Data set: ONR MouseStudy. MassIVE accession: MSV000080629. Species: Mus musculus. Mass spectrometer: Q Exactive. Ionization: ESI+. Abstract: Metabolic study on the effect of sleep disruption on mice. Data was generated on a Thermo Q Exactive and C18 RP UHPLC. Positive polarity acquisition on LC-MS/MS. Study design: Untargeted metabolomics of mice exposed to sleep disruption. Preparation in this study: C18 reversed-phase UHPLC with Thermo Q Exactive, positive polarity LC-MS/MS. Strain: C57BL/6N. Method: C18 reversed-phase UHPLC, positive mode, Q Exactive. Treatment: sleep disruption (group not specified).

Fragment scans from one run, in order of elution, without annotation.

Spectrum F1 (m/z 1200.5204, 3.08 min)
# MZ  norm. int. (%)
126.0220  47
159.1167  10
199.1486  11
208.0635  19
209.1321  17
227.1427  20
319.2417  28
337.2526  54
338.2546  15
462.2668  100
463.2696  32
480.2785  27
481.2816  8
498.2879  18

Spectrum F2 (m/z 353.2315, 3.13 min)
# MZ  norm. int. (%)
69.0702  59
81.0701  97
93.0700  58
95.0855  95
107.0856  91
109.1012  100
119.0856  57
121.1011  96
123.1169  88
125.0962  49
147.1170  48
149.0963  48
153.0910  59
335.2209  71

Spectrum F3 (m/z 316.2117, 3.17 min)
# MZ  norm. int. (%)
81.0700  100
93.0699  61
95.0855  95
107.0491  72
107.0854  69
109.1013  62
119.0856  59
121.1013  83
133.1012  64
147.1171  56
166.0864  70
229.1346  62
297.1868  54
299.2361  65

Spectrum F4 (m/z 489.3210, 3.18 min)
# MZ  norm. int. (%)
81.0700  69
95.0856  85
107.0856  86
119.0856  98
121.1012  91
133.1012  100
145.1013  96
147.1169  82
157.1013  68
159.1168  81
171.1171  68
173.1326  75
185.1322  71
189.1275  78

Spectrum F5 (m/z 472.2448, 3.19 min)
# MZ  norm. int. (%)
81.0700  1
86.0965  1
121.1012  2
124.0756  5
133.1012  1
166.0863  1
168.0655  6
180.1019  100
181.1053  10
303.1697  25
304.1727  5
347.1603  28
348.1639  6
472.2422  3

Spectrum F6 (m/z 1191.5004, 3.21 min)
# MZ  norm. int. (%)
126.0219  36
159.1169  9
208.0635  11
209.1327  15
227.1434  15
319.2418  25
337.2522  51
338.2560  9
343.1653  8
344.1717  14
462.2670  100
463.2704  22
480.2772  33
498.2878  15

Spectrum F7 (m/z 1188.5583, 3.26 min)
# MZ  norm. int. (%)
271.1433  1
325.1513  2
343.1655  68
344.1724  100
345.1761  15
466.2369  2
467.2409  2
468.2493  13
469.2562  9
591.3182  10
592.3217  11
593.3327  55
594.3367  19

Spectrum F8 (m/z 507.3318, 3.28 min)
# MZ  norm. int. (%)
84.0810  68
95.0856  81
107.0855  75
119.0855  79
121.1012  67
133.1011  74
145.1012  79
147.1169  77
157.1011  59
159.1170  100
161.1326  65
173.1323  84
189.1272  73
191.1431  58

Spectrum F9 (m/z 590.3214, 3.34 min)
# MZ  norm. int. (%)
72.0811  6
107.0490  11
122.0270  8
149.0598  9
206.1176  100
207.1209  11
220.1333  8
277.1906  43
278.1938  7
343.1653  29
424.2594  39
425.2607  11
442.2698  16
590.3214  6

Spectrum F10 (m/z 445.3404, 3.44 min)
# MZ  norm. int. (%)
81.0701  85
93.0700  63
95.0856  100
107.0856  91
109.1014  63
119.0856  78
121.1012  71
133.1012  72
136.0620  55
147.1170  55
159.1168  69
161.1324  68
173.1322  71
175.1484  61

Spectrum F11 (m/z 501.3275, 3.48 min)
# MZ  norm. int. (%)
81.0700  64
93.0701  58
95.0855  85
105.0700  58
107.0856  76
109.1012  59
119.0856  90
133.1012  78
145.1011  100
147.1169  60
159.1171  79
171.1168  69
173.1326  92
175.1482  68

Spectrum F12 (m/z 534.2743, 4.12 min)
# MZ  norm. int. (%)
81.0701  77
95.0854  100
107.0855  92
109.1013  90
119.0855  95
121.1010  90
133.1011  88
145.1014  69
147.1169  68
159.1171  78
184.0732  64
228.0473  87
465.2531  84
511.2723  72

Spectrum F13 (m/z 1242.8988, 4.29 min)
# MZ  norm. int. (%)
147.1168  2
159.1168  2
213.1636  2
245.1534  2
247.1690  4
261.1845  3
319.2415  3
337.2522  4
355.2632  46
356.2665  8
373.2738  100
374.2770  17
391.2842  5
426.3213  12

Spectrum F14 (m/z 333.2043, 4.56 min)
# MZ  norm. int. (%)
81.0701  10
95.0856  12
107.0855  9
109.1013  11
121.1012  15
135.1167  7
165.0908  9
173.1171  16
231.1743  7
249.1847  39
281.2107  30
309.6689  8
315.1942  15
333.2032  100
